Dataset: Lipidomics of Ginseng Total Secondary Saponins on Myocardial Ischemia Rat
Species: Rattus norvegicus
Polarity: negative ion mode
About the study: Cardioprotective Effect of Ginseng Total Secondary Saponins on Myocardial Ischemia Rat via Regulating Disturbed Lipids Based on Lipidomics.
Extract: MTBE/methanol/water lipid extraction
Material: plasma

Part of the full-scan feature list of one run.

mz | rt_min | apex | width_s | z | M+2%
723.503 | 3.28 | 1.7e4 | 5 | 1 | -
836.588 | 3.39 | 2.6e4 | 5 | 1 | -
453.286 | 5.08 | 6.9e3 | 9 | 1 | -
815.569 | 5.72 | 2.0e4 | 5 | 1 | 17
453.287 | 5.72 | 1.8e4 | 8 | 1 | -
512.300 | 6.99 | 3.6e4 | 5 | 1 | -
586.316 | 7.12 | 2.5e4 | 5 | 1 | -
538.316 | 7.12 | 2.4e4 | 7 | - | -
562.316 | 7.19 | 1.9e4 | 7 | 1 | -
478.295 | 7.30 | 6.9e3 | 4 | - | -
538.316 | 7.32 | 1.3e5 | 8 | 1 | 3
606.303 | 7.32 | 1.6e4 | 8 | 1 | -
1031.636 | 7.32 | 1.2e4 | 5 | 1 | -
555.306 | 7.32 | 7.6e3 | 7 | - | -
619.290 | 7.36 | 7.1e3 | 7 | - | -
613.335 | 7.47 | 1.5e4 | 4 | - | -
564.332 | 7.49 | 2.0e5 | 7 | 1 | 5
632.319 | 7.49 | 1.8e4 | 7 | 1 | -
1083.667 | 7.49 | 1.4e4 | 4 | 1 | -
504.311 | 7.49 | 1.0e4 | 7 | - | -
581.322 | 7.49 | 9.4e3 | 4 | - | -
1107.668 | 7.50 | 1.3e4 | 5 | - | -
588.331 | 7.52 | 2.6e5 | 5 | 1 | 4
605.322 | 7.52 | 8.7e3 | 5 | - | -
594.303 | 7.52 | 7.1e3 | 5 | - | -
526.316 | 7.54 | 5.3e4 | 7 | 1 | 22
853.578 | 7.54 | 1.3e4 | 15 | - | -
741.497 | 7.54 | 1.1e4 | 14 | 1 | -
1069.651 | 7.54 | 1.0e4 | 4 | - | -
740.493 | 7.60 | 2.5e4 | 16 | - | -
612.331 | 7.61 | 2.4e5 | 5 | 1 | 6
680.319 | 7.61 | 1.3e4 | 4 | - | -
552.310 | 7.61 | 8.2e3 | 5 | - | -
632.318 | 7.65 | 3.5e4 | 11 | 1 | -
581.321 | 7.65 | 1.3e4 | 11 | - | -
1155.667 | 7.65 | 8.0e3 | 4 | 1 | -
564.331 | 7.67 | 7.7e5 | 8 | 1 | 3
1083.665 | 7.67 | 9.7e4 | 5 | 1 | 18
504.310 | 7.67 | 2.7e4 | 8 | 1 | -
1151.653 | 7.67 | 7.5e3 | 5 | 1 | -
